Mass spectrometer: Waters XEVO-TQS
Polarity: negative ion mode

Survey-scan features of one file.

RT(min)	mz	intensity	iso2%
8.94	296.915	4.0e7	-
8.94	136.375	3.9e7	-
8.94	297.235	3.9e7	-
8.94	155.780	3.9e7	-
8.94	339.816	3.4e7	-
8.94	61.445	3.2e7	-
8.94	297.555	3.1e7	-
8.94	339.880	3.0e7	-
8.94	312.027	2.9e7	-
8.94	312.667	2.6e7	-
8.94	324.577	2.5e7	-
8.94	312.731	2.2e7	-
8.94	297.684	2.0e7	-
8.94	313.179	2.0e7	-
8.94	340.393	1.9e7	-
8.94	340.137	1.9e7	-
8.94	61.381	1.9e7	-
8.94	340.201	1.9e7	-
8.94	340.329	1.8e7	-
8.94	312.987	1.8e7	-
8.94	340.713	1.6e7	-
8.94	313.051	1.6e7	-
8.94	146.750	1.5e7	-
8.94	327.010	1.4e7	-
8.94	327.202	1.4e7	-
8.94	692.083	1.3e7	-
8.94	327.266	1.3e7	-
8.94	313.499	1.3e7	-
8.97	325.025	1.3e8	-
8.97	325.153	1.3e8	-
8.97	324.833	1.3e8	-
8.97	324.769	1.2e8	-
8.97	310.746	1.0e8	-
8.97	324.705	1.0e8	-
8.97	310.682	8.5e7	-
8.97	338.984	8.1e7	-
8.97	338.792	6.8e7	-
8.97	339.432	6.7e7	-
8.97	168.908	6.2e7	-
8.97	135.927	6.1e7	-
8.97	135.863	6.1e7	-
8.97	135.735	6.0e7	-
8.97	136.055	5.9e7	-
8.97	169.164	5.8e7	-
8.97	169.100	5.7e7	-
8.97	136.119	5.6e7	-
8.97	325.794	5.5e7	-
8.97	168.716	5.5e7	-
8.97	135.607	4.8e7	-
8.97	135.543	4.3e7	-
8.97	169.356	4.2e7	-
8.97	296.979	4.1e7	-
8.97	297.043	4.0e7	-
8.97	311.835	4.0e7	-
8.97	297.107	3.9e7	-
8.97	311.899	3.8e7	-
8.97	325.986	3.8e7	-
8.97	325.922	3.7e7	-
8.97	297.427	3.6e7	-
8.97	326.114	3.5e7	-
8.97	326.178	3.5e7	-
8.97	326.306	3.3e7	-
8.97	297.363	3.3e7	-
8.97	326.050	3.3e7	-
8.97	297.491	3.1e7	-
8.97	312.475	2.9e7	-
8.97	326.562	2.8e7	-
8.97	312.539	2.8e7	-
8.97	312.603	2.7e7	-
8.97	156.292	2.5e7	-
8.97	339.944	2.4e7	-
8.97	62.341	2.3e7	-
8.97	169.484	2.1e7	-
8.97	832.417	1.9e7	-
8.97	340.265	1.9e7	-
8.97	832.609	1.8e7	-
8.97	326.818	1.6e7	-
8.97	832.673	1.6e7	-
8.97	340.777	1.5e7	-
8.97	313.307	1.5e7	-
8.97	327.074	1.4e7	-
8.97	135.351	1.3e7	-
8.97	691.699	1.3e7	-
9.01	325.217	1.3e8	-
9.01	325.345	1.3e8	-
9.01	325.089	1.3e8	-
9.01	311.066	1.3e8	-
9.01	310.938	1.2e8	-
9.01	325.473	1.2e8	-
9.01	311.130	1.2e8	-
9.01	325.537	1.2e8	-
9.01	325.665	8.8e7	-
9.01	339.112	8.4e7	-
9.01	338.856	7.2e7	-
9.01	339.368	7.1e7	-
9.01	296.851	3.9e7	-
9.01	311.963	2.9e7	-
9.01	326.498	2.9e7	-
9.01	312.219	2.8e7	-
9.01	312.411	2.7e7	-
9.01	326.626	2.7e7	-
9.01	312.091	2.6e7	-
9.01	312.347	2.6e7	-
9.01	297.619	2.5e7	-
9.01	312.155	2.5e7	-
9.01	831.200	2.1e7	-
9.01	340.072	2.1e7	-
9.01	832.224	2.1e7	-
9.01	297.748	1.9e7	-
9.01	832.161	1.9e7	-
9.01	255.806	1.8e7	-
9.01	326.946	1.7e7	-
9.01	297.812	1.6e7	-
9.01	831.968	1.6e7	-
9.01	327.138	1.5e7	-
9.01	313.435	1.4e7	-
9.01	692.147	1.3e7	-
9.01	846.309	1.2e7	-
9.04	338.728	5.2e7	-
9.04	296.723	2.9e7	-
9.04	296.787	2.8e7	-
9.04	832.096	1.8e7	-
9.07	338.600	1.6e7	-
9.07	845.733	1.3e7	-
9.11	310.618	4.5e7	-
9.11	845.477	1.3e7	-
9.11	845.413	1.3e7	-
9.14	691.315	1.6e7	-
9.14	845.669	1.3e7	-
9.18	831.520	2.7e7	-
9.18	831.712	2.4e7	-
9.18	831.328	2.2e7	-
9.18	831.776	2.0e7	-
9.18	831.264	1.9e7	-
9.18	831.136	1.6e7	-
9.18	845.605	1.5e7	-
9.18	691.443	1.4e7	-
9.18	691.571	1.3e7	-
9.18	832.865	1.3e7	-
9.21	831.584	2.7e7	-
9.21	831.456	2.5e7	-
9.21	831.392	2.4e7	-
9.21	831.648	2.2e7	-
9.21	831.904	1.9e7	-
9.21	832.481	1.9e7	-
9.21	831.840	1.8e7	-
9.21	845.349	1.4e7	-
9.21	223.596	1.3e7	-
9.21	845.797	1.2e7	-
9.24	224.044	1.9e7	-
9.24	223.852	1.8e7	-
9.24	223.916	1.8e7	-
9.24	179.346	1.6e7	-
9.24	224.108	1.4e7	-
9.24	223.724	1.4e7	-
9.24	224.172	1.4e7	-
9.24	223.788	1.3e7	-
9.24	223.660	1.3e7	-
9.24	223.404	1.3e7	-
9.24	246.777	1.3e7	-
9.28	246.905	1.3e7	-
9.31	133.045	3.1e7	-
9.31	132.597	2.9e7	-
9.31	135.223	2.7e7	-
9.31	132.533	2.7e7	-
9.31	133.109	2.7e7	-
9.31	132.853	2.6e7	-
9.31	133.173	2.6e7	-
9.31	132.469	2.1e7	-
9.31	133.237	2.0e7	-
9.31	136.504	1.4e7	-
9.31	136.888	1.4e7	-
9.35	135.095	3.6e7	-
9.35	135.031	3.6e7	-
9.35	134.967	3.6e7	-
9.35	134.838	3.6e7	-
9.35	134.646	3.5e7	-
9.35	135.159	3.3e7	-
9.35	134.518	3.3e7	-
9.35	134.902	3.3e7	-
9.35	132.917	3.1e7	-
9.35	134.582	3.1e7	-
9.35	134.710	3.0e7	-
9.35	134.774	3.0e7	-
9.35	132.725	3.0e7	-
9.35	132.981	2.9e7	-
9.35	132.661	2.9e7	-
9.35	132.789	2.8e7	-
9.35	134.454	2.4e7	-
9.35	132.405	1.9e7	-
9.35	134.390	1.9e7	-
9.35	135.287	1.6e7	-
9.35	137.016	1.5e7	-
9.35	136.952	1.4e7	-
9.35	136.632	1.4e7	-
9.35	132.341	1.2e7	-
9.38	232.625	1.4e7	-
9.38	232.945	1.3e7	-
9.38	233.009	1.3e7	-
9.38	234.802	1.3e7	-
9.38	232.881	1.3e7	-
9.41	232.753	1.6e7	-
9.41	232.561	1.4e7	-
9.41	232.689	1.4e7	-
9.41	232.497	1.4e7	-
9.41	232.433	1.2e7	-
9.41	233.073	1.2e7	-
9.69	59.075	2.5e7	-
9.69	59.267	2.3e7	-
9.69	59.331	1.6e7	-
9.72	58.883	3.1e7	-
9.72	59.203	3.0e7	-
9.72	59.139	3.0e7	-
9.72	59.011	2.9e7	-
9.72	58.819	2.7e7	-
9.72	58.755	2.7e7	-
9.72	58.691	2.6e7	-
9.72	58.627	2.4e7	-
9.72	58.563	2.2e7	-
9.72	58.499	1.3e7	-
